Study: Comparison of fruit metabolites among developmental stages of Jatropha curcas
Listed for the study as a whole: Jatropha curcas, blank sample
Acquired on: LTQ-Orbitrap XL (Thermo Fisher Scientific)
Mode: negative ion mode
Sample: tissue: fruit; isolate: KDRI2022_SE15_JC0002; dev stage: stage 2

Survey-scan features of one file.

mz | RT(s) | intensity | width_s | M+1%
1448.786 | 2605 | 3.5e5 | 535 | -
962.496 | 2605 | 2.4e5 | 124 | -
802.558 | 2614 | 1.3e5 | 117 | -
425.256 | 2616 | 1.1e5 | 39 | -
698.213 | 2621 | 5.0e5 | 325 | -
515.195 | 2630 | 1.4e5 | 18 | -
504.308 | 2632 | 4.0e5 | 16 | 29
544.964 | 2632 | 2.0e5 | 12 | -
331.204 | 2632 | 1.2e5 | 16 | -
277.216 | 2632 | 1.0e5 | 26 | -
591.461 | 2635 | 1.7e5 | 18 | 27
529.300 | 2635 | 1.4e5 | 12 | -
644.335 | 2637 | 2.2e5 | 18 | 45
341.232 | 2637 | 1.5e5 | 14 | -
561.326 | 2644 | 1.6e5 | 11 | 31
905.561 | 2650 | 1.9e5 | 12 | 58
255.232 | 2650 | 1.2e5 | 16 | -
801.385 | 2651 | 2.6e5 | 19 | 44
1282.602 | 2651 | 1.9e5 | 18 | -
531.190 | 2651 | 1.2e5 | 14 | -
672.245 | 2651 | 1.0e5 | 18 | -
293.211 | 2653 | 8.0e5 | 19 | 17
660.330 | 2653 | 1.9e5 | 12 | 41
764.506 | 2653 | 1.4e5 | 11 | 45
862.519 | 2655 | 1.4e5 | 14 | -
478.292 | 2662 | 1.7e5 | 12 | 19
629.203 | 2662 | 1.0e5 | 55 | -
484.274 | 2664 | 2.5e5 | 35 | -
1239.560 | 2665 | 1.2e5 | 44 | -
596.290 | 2665 | 1.1e5 | 18 | -
152.996 | 2674 | 2.0e5 | 48 | -
1449.789 | 2680 | 3.2e5 | 298 | -
758.343 | 2680 | 3.0e5 | 46 | 41
339.199 | 2683 | 3.0e5 | 32 | 21
784.359 | 2687 | 1.1e5 | 35 | -
381.263 | 2688 | 9.6e4 | 16 | -
485.310 | 2690 | 1.4e5 | 14 | 28
477.261 | 2701 | 9.8e4 | 12 | -
487.290 | 2703 | 6.7e5 | 12 | 28
790.393 | 2703 | 1.9e5 | 12 | 49
661.253 | 2703 | 1.0e5 | 12 | -
279.232 | 2703 | 9.7e4 | 12 | -
505.300 | 2704 | 9.3e5 | 12 | 26
554.300 | 2704 | 2.0e5 | 28 | 27
101.024 | 2704 | 1.0e5 | 51 | -
867.432 | 2706 | 3.3e5 | 27 | 49
740.289 | 2706 | 1.6e5 | 28 | 38
504.308 | 2708 | 2.3e5 | 21 | 28
293.211 | 2708 | 1.2e5 | 11 | -
1083.659 | 2708 | 1.0e5 | 16 | 38
738.292 | 2710 | 2.1e5 | 30 | -
781.412 | 2715 | 3.7e5 | 32 | 40
322.122 | 2724 | 1.3e5 | 219 | -
1095.472 | 2731 | 1.1e5 | 21 | -
297.152 | 2733 | 7.3e5 | 23 | 19
293.211 | 2733 | 2.6e5 | 11 | -
478.292 | 2733 | 1.1e5 | 19 | -
595.287 | 2740 | 2.4e5 | 28 | 37
537.326 | 2740 | 1.9e5 | 14 | 27
661.253 | 2740 | 1.0e5 | 16 | 38
487.289 | 2742 | 6.9e5 | 12 | 27
790.393 | 2742 | 2.6e5 | 11 | 46
477.261 | 2742 | 2.0e5 | 12 | 22
865.294 | 2743 | 2.1e5 | 293 | -
704.566 | 2743 | 1.6e5 | 102 | -
751.538 | 2745 | 1.6e5 | 54 | -
699.216 | 2745 | 1.0e5 | 56 | -
423.250 | 2750 | 2.4e5 | 66 | 26
699.205 | 2750 | 1.2e5 | 53 | 38
990.679 | 2756 | 3.0e5 | 81 | 58
719.191 | 2756 | 1.6e5 | 184 | -
152.995 | 2757 | 3.2e5 | 11 | -
679.544 | 2757 | 1.5e5 | 37 | -
531.316 | 2764 | 2.4e5 | 9 | 22
293.211 | 2766 | 2.2e5 | 12 | -
497.134 | 2768 | 1.2e5 | 14 | -
505.300 | 2771 | 9.6e4 | 14 | -
323.171 | 2773 | 1.3e5 | 14 | -
171.006 | 2775 | 2.0e5 | 29 | -
655.182 | 2775 | 1.1e5 | 26 | -
1073.797 | 2776 | 2.7e5 | 43 | 74
1045.613 | 2776 | 2.2e5 | 32 | -
841.461 | 2776 | 1.1e5 | 34 | 47
885.427 | 2776 | 1.1e5 | 32 | -
1181.758 | 2778 | 2.8e5 | 39 | 58
1151.710 | 2778 | 1.2e5 | 39 | 57
499.206 | 2778 | 1.0e5 | 38 | -
431.239 | 2780 | 1.2e5 | 22 | -
611.282 | 2780 | 1.2e5 | 32 | 30
431.197 | 2780 | 1.1e5 | 26 | -
1261.545 | 2781 | 6.8e5 | 45 | 61
653.185 | 2781 | 6.7e5 | 27 | 30
477.224 | 2781 | 2.2e5 | 20 | 25
431.231 | 2781 | 2.2e5 | 32 | 25
431.203 | 2781 | 1.9e5 | 26 | -
1147.816 | 2783 | 1.1e5 | 39 | 70
1046.617 | 2785 | 1.2e5 | 26 | -
729.378 | 2787 | 2.5e5 | 19 | 42
595.287 | 2788 | 1.9e5 | 17 | 23
537.326 | 2788 | 1.5e5 | 14 | 26
433.234 | 2806 | 1.1e5 | 91 | -
594.961 | 2812 | 1.4e5 | 21 | -
433.226 | 2827 | 9.6e4 | 23 | -
698.213 | 2830 | 5.2e5 | 281 | -
463.290 | 2841 | 7.7e5 | 12 | 23
1448.786 | 2841 | 3.4e5 | 306 | -
766.393 | 2841 | 3.2e5 | 14 | 45
453.261 | 2841 | 1.6e5 | 12 | -
1050.290 | 2841 | 1.2e5 | 41 | -
637.253 | 2841 | 1.2e5 | 12 | -
269.248 | 2841 | 1.2e5 | 11 | -
564.329 | 2843 | 4.5e5 | 42 | 32
416.088 | 2843 | 1.1e5 | 30 | -
639.250 | 2843 | 1.0e5 | 11 | -
572.064 | 2844 | 9.8e4 | 39 | 27
419.219 | 2851 | 1.5e5 | 25 | -
719.484 | 2857 | 5.7e5 | 137 | 45
387.230 | 2857 | 5.3e5 | 11 | 23
775.547 | 2857 | 4.8e5 | 44 | 38
435.250 | 2857 | 2.3e5 | 49 | 25
505.255 | 2857 | 1.9e5 | 21 | 22
713.510 | 2857 | 1.7e5 | 292 | -
700.361 | 2857 | 1.2e5 | 11 | 26
739.526 | 2857 | 1.1e5 | 137 | -
1393.112 | 2857 | 1.1e5 | 16 | 62
1135.654 | 2857 | 1.1e5 | 51 | -
397.258 | 2857 | 1.0e5 | 9 | -
866.298 | 2866 | 1.2e5 | 23 | -
1263.550 | 2873 | 9.6e4 | 35 | -
277.216 | 2878 | 3.4e5 | 19 | 22
863.445 | 2880 | 6.5e5 | 26 | 48
467.227 | 2880 | 3.5e5 | 16 | 29
651.188 | 2880 | 2.4e5 | 37 | 36
1262.547 | 2880 | 2.2e5 | 38 | -
899.453 | 2881 | 1.0e5 | 16 | 53
463.289 | 2883 | 5.3e5 | 14 | 25
849.511 | 2883 | 2.5e5 | 14 | 54
269.248 | 2883 | 9.6e4 | 14 | -
1261.544 | 2885 | 3.7e5 | 40 | -
766.392 | 2885 | 2.2e5 | 14 | 40
453.261 | 2885 | 1.7e5 | 18 | 18
1073.797 | 2886 | 2.4e5 | 40 | -
1181.757 | 2886 | 1.4e5 | 38 | 74
1074.800 | 2895 | 1.7e5 | 37 | -
1115.859 | 2899 | 2.0e5 | 26 | 73
1450.792 | 2909 | 1.5e5 | 179 | -
1049.287 | 2915 | 2.9e5 | 125 | -
295.227 | 2920 | 2.9e5 | 11 | 13
313.163 | 2922 | 9.7e4 | 21 | -
1141.493 | 2927 | 1.8e5 | 24 | 64
1385.608 | 2936 | 2.0e5 | 22 | 73
1449.789 | 2948 | 2.9e5 | 260 | -
877.329 | 2948 | 1.2e5 | 39 | -
1320.649 | 2953 | 1.6e5 | 170 | -
309.173 | 2964 | 8.2e5 | 16 | 14
279.163 | 2964 | 1.1e5 | 18 | -
699.217 | 2965 | 1.0e5 | 141 | -
962.496 | 2967 | 2.3e5 | 354 | 59
951.751 | 2967 | 1.2e5 | 14 | 51
322.122 | 2974 | 1.6e5 | 248 | -
1141.492 | 2985 | 2.0e5 | 21 | 56
953.746 | 2987 | 3.2e5 | 21 | 90
1027.764 | 2987 | 1.7e5 | 20 | 57
644.958 | 2988 | 1.2e5 | 23 | -
865.294 | 2999 | 2.9e5 | 139 | -
705.569 | 3004 | 1.9e5 | 83 | 20
389.245 | 3006 | 4.1e5 | 11 | 21
825.584 | 3006 | 2.0e5 | 41 | -
1392.110 | 3006 | 1.4e5 | 73 | -
702.378 | 3006 | 9.6e4 | 11 | -
827.580 | 3012 | 1.1e5 | 21 | 44
513.301 | 3015 | 1.9e5 | 27 | -
1181.434 | 3015 | 1.1e5 | 82 | -
623.275 | 3017 | 1.4e5 | 21 | -
699.205 | 3017 | 1.3e5 | 263 | -
555.283 | 3021 | 6.9e5 | 25 | 31
164.950 | 3021 | 5.7e5 | 39 | -
304.112 | 3021 | 4.5e5 | 64 | 16
808.477 | 3021 | 3.6e5 | 14 | 43
453.270 | 3021 | 2.9e5 | 14 | 18
449.311 | 3021 | 2.3e5 | 9 | -
678.396 | 3021 | 2.0e5 | 11 | 44
763.603 | 3021 | 1.4e5 | 21 | -
549.256 | 3021 | 1.4e5 | 12 | -
519.335 | 3021 | 1.2e5 | 9 | -
583.350 | 3021 | 1.1e5 | 11 | -
565.340 | 3021 | 1.0e5 | 9 | -
222.956 | 3022 | 6.0e5 | 192 | 12
756.373 | 3022 | 1.6e5 | 30 | 46
641.571 | 3022 | 1.3e5 | 14 | -
690.575 | 3022 | 1.1e5 | 18 | -
719.192 | 3024 | 2.3e5 | 485 | -
416.089 | 3024 | 1.0e5 | 23 | -
441.279 | 3026 | 1.1e5 | 34 | -
439.282 | 3028 | 2.6e5 | 30 | -
1393.113 | 3030 | 1.4e5 | 127 | -
325.183 | 3042 | 2.1e5 | 39 | -
573.322 | 3046 | 1.4e5 | 36 | -
271.227 | 3049 | 1.1e5 | 13 | -
353.199 | 3056 | 6.2e5 | 20 | 16
1058.480 | 3067 | 1.2e5 | 14 | 83
755.378 | 3067 | 1.1e5 | 13 | -
312.171 | 3069 | 4.1e5 | 25 | -
1027.764 | 3074 | 2.4e5 | 23 | 72
1141.493 | 3074 | 2.1e5 | 29 | 51
953.746 | 3076 | 4.1e5 | 27 | 67
1179.430 | 3083 | 9.9e5 | 533 | -
755.378 | 3083 | 9.8e4 | 13 | 54
397.258 | 3089 | 2.2e5 | 22 | -
279.232 | 3089 | 1.0e5 | 22 | -
779.588 | 3096 | 2.5e5 | 128 | -
704.566 | 3107 | 6.5e5 | 132 | -
581.298 | 3109 | 2.6e5 | 33 | -
443.241 | 3109 | 1.3e5 | 121 | -
852.604 | 3109 | 1.0e5 | 103 | 71
866.298 | 3112 | 1.0e5 | 132 | -
753.562 | 3114 | 7.3e5 | 388 | -
705.569 | 3116 | 2.7e5 | 132 | -
723.552 | 3116 | 2.0e5 | 151 | -
927.285 | 3116 | 9.6e4 | 87 | -
1035.836 | 3118 | 1.1e5 | 105 | -
397.225 | 3120 | 2.9e5 | 22 | 24
778.585 | 3125 | 4.9e5 | 385 | -
885.551 | 3134 | 1.2e5 | 15 | 44
1050.290 | 3136 | 1.1e5 | 105 | -
679.337 | 3156 | 4.8e5 | 89 | 33
513.301 | 3156 | 1.8e5 | 18 | -
625.271 | 3156 | 1.2e5 | 18 | -
753.579 | 3156 | 1.2e5 | 131 | -
863.555 | 3156 | 1.1e5 | 20 | -
495.345 | 3158 | 8.3e5 | 20 | -
999.860 | 3158 | 1.7e5 | 278 | -
821.562 | 3158 | 1.4e5 | 38 | 60
641.571 | 3158 | 1.4e5 | 31 | -
763.587 | 3158 | 1.3e5 | 20 | 63
789.608 | 3158 | 1.3e5 | 18 | 57
506.377 | 3158 | 1.2e5 | 13 | -
765.554 | 3158 | 1.1e5 | 18 | -
756.372 | 3158 | 1.0e5 | 105 | 41
497.342 | 3160 | 3.0e5 | 196 | -
808.476 | 3160 | 2.0e5 | 13 | 40
1358.168 | 3160 | 1.6e5 | 54 | -
453.269 | 3160 | 1.5e5 | 14 | -
1360.172 | 3160 | 1.3e5 | 27 | 56
1067.699 | 3161 | 1.8e5 | 67 | -
496.349 | 3165 | 2.1e5 | 24 | -
827.580 | 3167 | 1.4e5 | 87 | -
681.552 | 3169 | 1.2e5 | 27 | -
441.251 | 3176 | 1.2e5 | 27 | -
863.555 | 3187 | 9.8e4 | 27 | -
1050.291 | 3191 | 1.5e5 | 36 | -
1302.963 | 3201 | 2.2e5 | 287 | -
1304.968 | 3201 | 1.3e5 | 258 | -
829.543 | 3201 | 1.1e5 | 215 | -
1069.659 | 3212 | 1.2e5 | 200 | -
293.178 | 3229 | 7.0e5 | 36 | 19
1138.717 | 3232 | 2.4e5 | 338 | -
994.682 | 3234 | 9.7e4 | 100 | -
1180.433 | 3245 | 3.6e5 | 521 | -
993.679 | 3258 | 2.2e5 | 349 | -
1139.719 | 3271 | 2.0e5 | 320 | -
1066.703 | 3274 | 4.0e5 | 347 | -
1142.675 | 3292 | 1.1e5 | 76 | -
1000.863 | 3303 | 1.2e5 | 258 | -
1233.838 | 3307 | 1.5e5 | 15 | 67
1140.720 | 3320 | 9.6e4 | 160 | -
440.927 | 3327 | 4.7e5 | 24 | 18
438.930 | 3327 | 3.8e5 | 22 | 19
754.566 | 3327 | 3.6e5 | 390 | -
439.282 | 3327 | 1.9e5 | 16 | -
1009.577 | 3327 | 1.6e5 | 40 | 70
513.301 | 3327 | 1.4e5 | 18 | -
623.274 | 3327 | 1.3e5 | 24 | 38
780.563 | 3327 | 1.1e5 | 124 | -
723.551 | 3327 | 1.1e5 | 31 | -
825.585 | 3329 | 2.5e5 | 388 | 64
821.561 | 3329 | 1.3e5 | 53 | -
865.531 | 3332 | 2.2e5 | 169 | 66
865.547 | 3338 | 1.5e5 | 60 | -
1036.838 | 3338 | 1.2e5 | 51 | -
939.563 | 3340 | 1.0e5 | 15 | -
1359.170 | 3352 | 1.4e5 | 111 | -
967.762 | 3352 | 1.2e5 | 100 | -
373.258 | 3352 | 1.1e5 | 33 | -
325.183 | 3363 | 4.7e5 | 104 | -
1199.686 | 3367 | 1.1e5 | 142 | -
1303.966 | 3372 | 2.1e5 | 278 | -
1348.120 | 3382 | 1.1e5 | 84 | -
1124.665 | 3391 | 1.1e5 | 267 | -
779.559 | 3394 | 2.1e5 | 60 | -
1349.123 | 3394 | 1.4e5 | 82 | 54
1068.657 | 3400 | 1.4e5 | 273 | -
1125.667 | 3405 | 1.0e5 | 47 | -
835.613 | 3414 | 6.9e5 | 5 | -
